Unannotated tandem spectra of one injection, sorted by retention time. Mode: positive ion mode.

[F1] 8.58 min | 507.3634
(115.1103, 609)
(117.0898, 237)
(127.1461, 187)
(147.1208, 145)
(169.1565, 171)
(173.1539, 330)
(173.1878, 203)
(175.1328, 253)
(191.8666, 203)
(195.0907, 166)
(203.1610, 179)
(231.1923, 243)
(233.1750, 243)
(250.2678, 148)
(251.1492, 300)
(277.2365, 182)
(280.9561, 158)
(291.2212, 155)
(314.7327, 169)
(349.2684, 208)
(362.0307, 190)
(365.2809, 153)
(381.3281, 256)
(404.7895, 158)
(408.4172, 169)
(441.3274, 208)
(505.3817, 161)
(507.3677, 999)

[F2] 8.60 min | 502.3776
(115.0820, 429)
(115.1112, 969)
(116.1208, 348)
(117.0912, 836)
(121.1001, 370)
(154.1272, 363)
(160.0193, 400)
(173.1556, 392)
(175.1342, 814)
(176.7983, 466)
(177.1474, 340)
(185.1415, 481)
(190.0726, 407)
(191.0797, 355)
(233.1724, 674)
(233.2240, 577)
(234.1692, 400)
(254.1350, 496)
(279.2025, 437)
(301.2043, 377)
(349.2657, 377)
(356.1201, 370)
(425.3089, 481)
(429.3856, 451)
(483.3777, 363)
(499.4000, 496)
(499.4801, 474)
(500.4085, 999)

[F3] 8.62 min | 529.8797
(89.0661, 408)
(111.1161, 333)
(115.0757, 276)
(133.0861, 381)
(142.9289, 315)
(155.1111, 315)
(195.0990, 311)
(199.1264, 285)
(210.1138, 596)
(229.1412, 381)
(232.1355, 579)
(255.1534, 307)
(274.1765, 364)
(292.2193, 289)
(314.2319, 342)
(320.1196, 355)
(336.2597, 276)
(339.2915, 898)
(340.2863, 434)
(395.2300, 675)
(395.7492, 364)
(447.4119, 276)
(518.8929, 999)
(519.3903, 337)
(521.3640, 434)
(521.8712, 464)
(524.8978, 289)
(527.3995, 381)

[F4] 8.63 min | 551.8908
(89.0580, 376)
(111.1098, 395)
(113.0608, 364)
(113.1313, 407)
(133.0867, 839)
(182.8925, 351)
(210.1104, 389)
(213.2166, 395)
(227.0240, 370)
(230.1438, 327)
(243.1673, 395)
(275.0494, 345)
(281.6928, 419)
(319.1031, 314)
(322.7427, 370)
(336.2560, 641)
(337.2848, 314)
(364.1974, 395)
(417.2403, 604)
(458.3264, 432)
(507.2721, 345)
(537.3960, 339)
(537.9999, 327)
(539.4810, 419)
(543.3769, 999)
(549.4120, 721)
(550.3563, 345)
(551.8895, 493)

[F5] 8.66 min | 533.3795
(93.0623, 216)
(144.1364, 294)
(152.9867, 212)
(159.1128, 221)
(173.1485, 221)
(182.9974, 190)
(205.1036, 272)
(226.9551, 238)
(233.1725, 225)
(251.1270, 255)
(254.1066, 229)
(283.2598, 199)
(325.2439, 225)
(326.8916, 199)
(331.1140, 208)
(343.7557, 190)
(360.3304, 190)
(365.1236, 225)
(367.1435, 238)
(369.2224, 225)
(421.0063, 199)
(443.1164, 260)
(468.8040, 199)
(482.2596, 246)
(497.3809, 238)
(523.2958, 221)
(530.3728, 221)
(533.3823, 999)

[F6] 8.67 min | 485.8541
(80.0119, 452)
(89.0586, 821)
(90.0645, 410)
(100.1221, 424)
(102.0669, 472)
(113.0586, 404)
(120.0044, 397)
(133.0844, 479)
(159.1028, 383)
(166.0834, 383)
(175.1028, 410)
(210.1190, 438)
(221.1320, 397)
(232.1264, 397)
(254.0954, 438)
(254.1399, 999)
(293.8595, 404)
(314.2249, 472)
(348.7198, 506)
(349.1952, 404)
(351.6960, 643)
(414.9513, 410)
(427.2586, 410)
(475.8514, 479)
(477.3360, 540)
(477.7474, 410)
(478.3368, 657)
(483.3708, 602)

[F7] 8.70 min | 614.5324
(117.1063, 568)
(124.0893, 578)
(150.1478, 596)
(173.0754, 550)
(191.1376, 578)
(196.1306, 522)
(197.1286, 541)
(197.2235, 550)
(217.1096, 532)
(221.1943, 568)
(263.2571, 513)
(281.2592, 504)
(298.2763, 486)
(312.2724, 623)
(331.2047, 504)
(338.8787, 550)
(340.2744, 614)
(431.8322, 477)
(471.3343, 477)
(561.5283, 486)
(579.5078, 660)
(580.5342, 706)
(581.4302, 596)
(596.5214, 999)
(606.4522, 724)
(611.4464, 706)
(612.6068, 550)
(614.5272, 504)

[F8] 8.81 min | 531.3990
(85.1014, 144)
(101.1012, 192)
(102.0971, 175)
(115.0734, 144)
(115.1122, 497)
(117.0895, 999)
(127.0968, 155)
(137.1026, 181)
(147.1015, 158)
(158.9600, 183)
(173.1531, 553)
(175.1333, 409)
(233.1714, 322)
(234.1724, 302)
(241.0609, 192)
(242.9412, 158)
(254.1015, 144)
(290.2382, 147)
(291.2106, 181)
(295.6891, 175)
(361.2255, 175)
(412.8929, 169)
(419.1289, 147)
(425.3174, 155)
(465.3419, 172)
(471.3903, 169)
(511.8630, 155)
(529.3716, 178)

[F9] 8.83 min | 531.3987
(87.0453, 419)
(97.1176, 358)
(101.0633, 378)
(101.0952, 419)
(108.0860, 432)
(115.1116, 999)
(117.0894, 797)
(125.0945, 358)
(157.0882, 371)
(173.1531, 459)
(174.1441, 364)
(174.1782, 439)
(175.1308, 574)
(176.9888, 378)
(203.0222, 385)
(212.0948, 364)
(214.1582, 439)
(221.1292, 398)
(233.1699, 371)
(286.2556, 371)
(289.2467, 526)
(295.0195, 378)
(307.7327, 452)
(416.7231, 378)
(429.2953, 364)
(483.3519, 378)
(484.0865, 385)
(529.3704, 648)

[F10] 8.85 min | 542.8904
(81.0303, 459)
(101.0951, 404)
(115.0736, 154)
(115.1113, 956)
(116.1157, 198)
(117.0904, 595)
(118.0958, 281)
(123.1301, 213)
(133.0862, 170)
(157.8092, 193)
(173.1530, 999)
(175.1327, 338)
(177.1161, 159)
(185.1338, 397)
(214.1575, 402)
(224.1280, 154)
(231.1962, 159)
(232.1900, 182)
(233.1678, 472)
(243.1727, 281)
(268.1078, 238)
(272.2019, 281)
(289.2304, 302)
(311.2148, 177)
(347.2878, 150)
(371.2359, 145)
(387.2769, 295)
(485.3470, 166)

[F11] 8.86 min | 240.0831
(86.8784, 409)
(90.9781, 93)
(95.0462, 297)
(135.0920, 121)
(141.9823, 190)
(158.0753, 283)
(159.0879, 232)
(172.0965, 999)
(186.2144, 139)
(189.0026, 256)
(195.1241, 242)
(223.1797, 237)
(240.0821, 637)

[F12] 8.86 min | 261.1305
(136.8281, 33)
(174.1310, 140)
(178.0934, 67)
(188.9015, 17)
(189.0901, 140)
(190.1084, 190)
(203.0930, 170)
(208.8216, 126)
(217.1067, 179)
(220.1047, 87)
(226.8894, 109)
(261.1286, 999)

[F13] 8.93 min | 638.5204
(101.0594, 106)
(117.0897, 216)
(142.1672, 104)
(171.1357, 999)
(172.0936, 208)
(172.1440, 104)
(184.8931, 106)
(203.1640, 108)
(205.0100, 104)
(215.1283, 140)
(227.1998, 553)
(228.2073, 240)
(261.2035, 114)
(265.1346, 106)
(281.2296, 117)
(309.2833, 104)
(390.7550, 134)
(404.3101, 117)
(473.9754, 138)
(525.8554, 119)
(545.7750, 110)
(574.4675, 117)
(574.7535, 106)
(621.5009, 112)
(628.4636, 106)
(636.9241, 108)
(636.9642, 108)
(638.5193, 808)

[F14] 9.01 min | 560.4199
(99.0786, 188)
(108.0860, 218)
(115.1124, 352)
(117.0900, 999)
(150.1357, 233)
(173.1508, 567)
(174.1546, 194)
(175.1315, 441)
(176.1410, 215)
(227.1171, 179)
(233.1731, 361)
(243.1716, 340)
(254.9758, 170)
(255.2139, 176)
(271.1502, 209)
(271.2255, 185)
(278.2139, 212)
(279.1830, 182)
(280.9829, 173)
(290.7228, 179)
(291.2175, 260)
(330.2359, 167)
(407.3041, 242)
(409.8771, 215)
(428.2829, 185)
(470.3596, 167)
(542.3944, 194)
(557.4799, 176)

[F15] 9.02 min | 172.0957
(114.0650, 223)
(114.0905, 259)
(153.9399, 101)
(154.1324, 309)
(172.0933, 999)

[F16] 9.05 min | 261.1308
(101.0574, 95)
(137.0515, 148)
(157.9716, 31)
(177.0736, 106)
(186.1115, 141)
(199.0818, 93)
(201.1149, 132)
(206.0816, 82)
(206.1672, 137)
(216.0448, 132)
(218.1068, 117)
(219.1267, 71)
(254.2463, 143)
(258.9401, 60)
(259.1480, 62)
(261.1283, 999)

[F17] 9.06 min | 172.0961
(118.9637, 276)
(127.1417, 172)
(136.9305, 289)
(163.0337, 255)
(172.0923, 999)

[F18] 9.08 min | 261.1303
(144.0984, 82)
(154.9975, 59)
(186.1115, 77)
(187.1054, 92)
(203.7567, 36)
(214.1584, 102)
(227.1651, 86)
(238.9485, 90)
(261.1286, 999)

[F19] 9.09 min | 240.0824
(87.0424, 575)
(160.1378, 169)
(161.0775, 162)
(172.0999, 999)
(172.1640, 94)
(173.0991, 387)
(181.1923, 362)
(184.2017, 331)
(186.2200, 287)
(201.1234, 200)
(224.0538, 94)

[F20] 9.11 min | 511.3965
(89.0581, 95)
(95.0909, 82)
(97.0804, 69)
(113.1265, 74)
(125.1324, 90)
(145.1407, 83)
(161.0220, 90)
(213.0109, 73)
(213.0950, 58)
(215.1779, 67)
(216.9194, 87)
(217.0424, 60)
(257.2188, 79)
(277.0580, 107)
(306.9105, 66)
(310.8270, 60)
(319.8996, 93)
(326.7303, 61)
(381.3322, 114)
(383.3165, 69)
(424.7359, 69)
(458.3994, 61)
(469.2826, 60)
(476.4193, 58)
(505.3672, 99)
(505.8544, 91)
(508.5989, 60)
(511.3974, 999)

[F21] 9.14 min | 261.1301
(90.9782, 83)
(130.0861, 118)
(135.0020, 58)
(155.0718, 78)
(156.9514, 113)
(172.9867, 95)
(192.1010, 83)
(197.1511, 21)
(201.0727, 92)
(203.0677, 53)
(203.0893, 65)
(218.1685, 101)
(261.1308, 999)

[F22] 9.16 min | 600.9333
(81.0313, 177)
(99.0801, 86)
(101.0956, 109)
(115.1115, 999)
(116.1145, 75)
(117.0899, 219)
(118.0961, 125)
(173.1527, 681)
(174.1559, 162)
(175.1330, 185)
(185.1343, 501)
(214.1562, 413)
(231.1958, 286)
(232.1971, 114)
(233.1775, 119)
(243.1740, 233)
(244.1718, 95)
(251.1809, 97)
(272.1966, 114)
(289.2313, 97)
(298.7410, 94)
(301.2141, 83)
(311.2153, 92)
(350.2666, 73)
(371.2442, 176)
(427.2976, 80)
(545.3566, 72)
(598.4468, 107)

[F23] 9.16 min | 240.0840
(87.0436, 282)
(90.9801, 230)
(133.0849, 209)
(151.0727, 61)
(172.0964, 917)
(173.1018, 104)
(195.0050, 235)
(195.0772, 230)
(195.1244, 243)
(199.1156, 165)
(225.0400, 213)
(225.1145, 221)
(225.2219, 252)
(240.0825, 999)

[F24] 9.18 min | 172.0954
(85.0391, 282)
(87.0433, 528)
(155.9344, 384)
(157.0808, 319)
(162.0477, 420)
(172.0943, 999)

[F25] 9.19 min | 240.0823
(90.9743, 211)
(158.0787, 251)
(159.0829, 211)
(172.0074, 233)
(172.0935, 999)
(172.1822, 53)
(173.1016, 269)
(183.1213, 238)
(196.1530, 106)
(240.0820, 946)

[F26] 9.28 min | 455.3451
(85.0372, 718)
(101.0592, 788)
(123.1146, 718)
(133.9920, 746)
(162.9929, 605)
(172.1194, 999)
(181.1091, 675)
(184.8874, 549)
(187.0535, 774)
(209.1261, 844)
(216.1848, 563)
(216.9250, 844)
(225.1051, 493)
(249.1683, 760)
(260.2498, 718)
(311.2613, 633)
(316.9265, 704)
(319.2240, 591)
(328.9869, 662)
(345.1394, 619)
(387.9342, 591)
(390.2203, 591)
(398.3320, 535)
(435.2759, 591)
(437.3937, 675)
(437.4228, 478)
(441.3909, 662)
(453.3531, 521)

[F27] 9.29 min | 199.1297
(107.0490, 416)
(121.9704, 425)
(157.0759, 400)
(158.9576, 358)
(171.9632, 458)
(199.1313, 999)

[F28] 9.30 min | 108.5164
(99.5105, 999)
(100.5065, 839)

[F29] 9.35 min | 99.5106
(80.8070, 767)
(80.9401, 999)
(99.5085, 963)

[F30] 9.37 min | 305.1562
(90.9758, 245)
(135.0089, 268)
(138.9126, 312)
(173.1017, 210)
(177.0181, 196)
(179.0791, 250)
(212.2282, 183)
(217.1214, 156)
(218.9178, 45)
(222.0764, 187)
(238.9085, 165)
(253.9041, 263)
(263.8866, 138)
(265.8991, 254)
(269.2028, 245)
(281.9001, 263)
(282.9290, 241)
(287.1411, 330)
(287.2253, 245)
(291.9920, 27)
(303.1604, 245)
(303.2888, 112)
(305.1573, 999)

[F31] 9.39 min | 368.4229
(85.0740, 121)
(101.0594, 157)
(102.0591, 152)
(107.9642, 174)
(119.9981, 163)
(166.0914, 141)
(191.9165, 188)
(230.0658, 110)
(232.9029, 121)
(233.0758, 204)
(239.1791, 124)
(254.1070, 185)
(255.1348, 121)
(268.2579, 179)
(279.1667, 102)
(282.2776, 105)
(299.0113, 146)
(309.1366, 108)
(310.0880, 160)
(320.8747, 97)
(322.8505, 179)
(326.2384, 130)
(329.2399, 86)
(329.8101, 132)
(345.1511, 124)
(349.3231, 157)
(364.3613, 116)
(368.4242, 999)

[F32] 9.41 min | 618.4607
(101.0953, 208)
(115.1109, 975)
(116.1145, 262)
(117.0896, 999)
(159.1381, 259)
(173.1516, 702)
(175.1056, 215)
(175.1314, 518)
(183.0648, 222)
(184.9822, 232)
(198.1208, 208)
(214.1525, 225)
(233.1734, 511)
(237.1418, 273)
(250.2082, 235)
(255.2743, 242)
(272.1954, 477)
(291.2197, 242)
(331.2337, 249)
(363.2424, 205)
(465.3442, 218)
(466.3414, 215)
(471.3345, 205)
(586.3157, 198)
(597.9447, 222)
(599.4234, 208)
(607.4437, 269)
(615.9501, 358)

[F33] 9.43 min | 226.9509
(90.9757, 805)
(107.9686, 239)
(114.9520, 118)
(114.9691, 132)
(116.9728, 184)
(117.9553, 128)
(130.0814, 132)
(143.9575, 281)
(145.9574, 212)
(151.0675, 201)
(158.9650, 999)
(161.0167, 35)
(161.0899, 160)
(161.9666, 232)
(161.9843, 111)
(179.9786, 139)
(185.0902, 212)

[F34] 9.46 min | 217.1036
(80.9456, 163)
(82.9421, 84)
(91.0634, 68)
(119.0677, 19)
(145.1119, 93)
(148.9299, 105)
(153.9389, 45)
(158.0840, 49)
(159.0853, 72)
(173.0937, 93)
(177.0576, 70)
(180.0833, 47)
(192.9586, 39)
(201.0921, 37)
(217.1023, 999)

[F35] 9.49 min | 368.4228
(107.9703, 202)
(109.1032, 125)
(138.1101, 152)
(161.0370, 180)
(162.9905, 165)
(164.0505, 190)
(181.1039, 125)
(195.1130, 143)
(202.8750, 168)
(203.0166, 146)
(203.0647, 187)
(211.2272, 128)
(217.1447, 246)
(227.1350, 193)
(230.9801, 159)
(243.9462, 106)
(257.1165, 162)
(263.1023, 109)
(267.0802, 131)
(313.1055, 140)
(319.9064, 149)
(322.0042, 103)
(324.1588, 137)
(326.8811, 106)
(329.1529, 171)
(349.2957, 190)
(351.0665, 106)
(368.4261, 999)

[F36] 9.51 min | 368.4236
(90.9762, 75)
(96.9218, 90)
(107.9621, 43)
(132.9884, 97)
(138.9032, 92)
(160.9892, 92)
(163.0083, 128)
(172.1170, 70)
(177.0074, 102)
(177.1238, 65)
(181.0531, 77)
(205.0070, 63)
(227.0812, 62)
(230.1078, 50)
(275.2047, 93)
(306.1447, 67)
(309.0944, 28)
(311.0126, 73)
(320.8602, 40)
(322.2076, 57)
(324.3307, 55)
(329.2324, 50)
(335.1673, 35)
(349.2773, 82)
(366.1314, 52)
(366.2455, 58)
(368.4226, 999)

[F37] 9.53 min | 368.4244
(122.0715, 134)
(129.0566, 98)
(132.9863, 140)
(134.0729, 81)
(135.0021, 98)
(158.9653, 201)
(163.9999, 98)
(184.8825, 88)
(208.8967, 120)
(226.1060, 118)
(230.9805, 118)
(232.9030, 92)
(234.8944, 92)
(239.0625, 128)
(250.1111, 102)
(254.1040, 83)
(268.1311, 85)
(289.6870, 98)
(298.9172, 81)
(309.2871, 116)
(324.3312, 102)
(326.8745, 83)
(338.8720, 94)
(350.1626, 96)
(353.3354, 102)
(366.1433, 118)
(366.2080, 83)
(368.4257, 999)

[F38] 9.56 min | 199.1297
(80.9483, 171)
(82.9440, 149)
(130.9401, 226)
(132.9816, 320)
(138.0682, 290)
(179.9769, 218)
(181.1683, 312)
(182.9574, 213)
(199.1303, 999)

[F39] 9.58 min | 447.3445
(89.0580, 450)
(90.9761, 550)
(141.1638, 530)
(142.1647, 469)
(149.0243, 999)
(150.0260, 410)
(167.0404, 590)
(167.0610, 530)
(168.0414, 669)
(176.0643, 410)
(214.0826, 410)
(215.1397, 560)
(218.9176, 579)
(220.0102, 609)
(226.9518, 469)
(236.9947, 599)
(242.9132, 690)
(242.9690, 550)
(254.1066, 509)
(278.9702, 569)
(311.0053, 460)
(316.8098, 450)
(319.1920, 509)
(321.2054, 460)
(331.9937, 520)
(445.0561, 439)
(445.3210, 400)
(445.4001, 450)

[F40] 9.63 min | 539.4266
(101.0592, 97)
(131.0900, 186)
(181.0235, 87)
(205.1122, 89)
(211.0307, 106)
(237.1569, 74)
(250.0162, 122)
(250.2426, 103)
(282.2770, 97)
(302.0848, 112)
(326.9168, 82)
(329.2429, 125)
(332.9397, 87)
(381.0425, 91)
(403.1791, 95)
(425.1697, 99)
(469.3379, 82)
(502.4569, 95)
(513.8932, 103)
(523.4778, 76)
(524.8978, 80)
(527.3602, 91)
(536.6037, 112)
(537.2532, 82)
(537.3453, 80)
(537.4244, 120)
(537.5205, 95)
(539.4278, 999)

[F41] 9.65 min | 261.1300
(86.0947, 157)
(162.1036, 110)
(169.8841, 75)
(186.1152, 152)
(199.0819, 160)
(200.0817, 92)
(208.8707, 85)
(209.8228, 100)
(219.0415, 157)
(231.9028, 80)
(238.1104, 55)
(261.1316, 999)

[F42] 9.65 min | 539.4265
(117.0699, 265)
(140.0632, 265)
(159.1132, 243)
(177.1161, 349)
(182.0953, 221)
(198.8660, 287)
(227.2402, 234)
(232.1329, 327)
(250.2452, 230)
(251.2662, 230)
(254.1071, 225)
(264.2777, 270)
(268.2644, 318)
(272.8915, 256)
(336.9314, 354)
(338.9377, 225)
(341.1849, 261)
(360.8635, 230)
(365.1297, 208)
(369.1812, 208)
(412.1224, 208)
(419.0401, 212)
(521.4159, 221)
(522.4787, 385)
(536.4344, 225)
(537.4163, 234)
(537.5861, 230)
(539.4274, 999)

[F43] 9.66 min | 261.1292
(82.9457, 87)
(84.0611, 87)
(101.0593, 91)
(107.9682, 78)
(148.0989, 70)
(150.0869, 67)
(172.0960, 95)
(174.1598, 88)
(186.1113, 75)
(193.1188, 51)
(199.9127, 72)
(201.1147, 85)
(202.1309, 85)
(203.0930, 75)
(242.9939, 83)
(245.1306, 54)
(259.1542, 44)
(261.1304, 999)

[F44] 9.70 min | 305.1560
(80.9446, 182)
(113.0544, 200)
(118.9658, 182)
(162.9954, 165)
(164.1039, 42)
(176.8645, 200)
(215.1776, 70)
(218.9264, 200)
(219.1117, 112)
(221.9191, 203)
(238.9082, 189)
(251.9089, 228)
(255.0867, 186)
(303.2053, 130)
(305.1568, 999)

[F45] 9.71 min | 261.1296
(84.0576, 76)
(148.9786, 11)
(170.0888, 81)
(175.1163, 90)
(202.1057, 63)
(205.1296, 79)
(218.1392, 106)
(221.1118, 113)
(231.1042, 72)
(231.2040, 118)
(237.9938, 79)
(247.1832, 91)
(261.1320, 999)

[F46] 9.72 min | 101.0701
(100.0706, 357)
(101.0514, 428)
(101.0684, 999)

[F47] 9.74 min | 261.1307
(130.0817, 32)
(143.1132, 63)
(172.0911, 79)
(172.1120, 44)
(174.9927, 48)
(186.1116, 77)
(191.1269, 89)
(193.2048, 14)
(200.1239, 67)
(203.1302, 68)
(207.1362, 75)
(219.1740, 101)
(243.1163, 111)
(259.1579, 80)
(261.1318, 999)

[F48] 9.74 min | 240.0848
(80.9483, 143)
(90.9763, 315)
(130.9674, 186)
(142.1531, 172)
(158.0815, 368)
(172.0960, 999)
(180.1743, 100)
(183.0866, 215)
(186.2201, 191)
(194.0762, 205)
(237.9019, 163)
(240.0887, 186)

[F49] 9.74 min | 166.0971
(109.0743, 138)
(124.0120, 57)
(124.0867, 684)
(124.1138, 176)
(125.0844, 193)
(125.1036, 141)
(126.0816, 95)
(129.0182, 122)
(129.9910, 163)
(131.9452, 52)
(134.0153, 171)
(148.0823, 98)
(149.1073, 90)
(162.9856, 117)
(166.0953, 999)

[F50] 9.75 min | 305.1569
(80.9466, 133)
(86.0947, 204)
(90.9763, 271)
(107.0717, 186)
(113.0610, 182)
(121.0764, 146)
(170.9689, 244)
(181.1095, 191)
(216.8844, 204)
(236.9279, 235)
(238.9087, 218)
(239.0901, 146)
(247.1333, 253)
(303.1333, 200)
(303.1575, 226)
(305.1555, 999)

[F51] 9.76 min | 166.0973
(80.9484, 119)
(82.0233, 139)
(84.0613, 167)
(86.0597, 139)
(87.0418, 164)
(108.0615, 175)
(108.9083, 86)
(120.0789, 137)
(122.0936, 83)
(124.0862, 299)
(125.0681, 288)
(148.0820, 111)
(148.1114, 124)
(166.0991, 999)

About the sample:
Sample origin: Homo sapiens
MS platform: maXis
Study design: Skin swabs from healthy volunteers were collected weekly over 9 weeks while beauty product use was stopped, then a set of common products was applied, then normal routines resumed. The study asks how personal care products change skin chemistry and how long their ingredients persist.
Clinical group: healthy
Time: week 0
Treatment: personal products before study
Material: skin swab, Arm
Method: C18 positive ESI, maXis Q-TOF
Dataset: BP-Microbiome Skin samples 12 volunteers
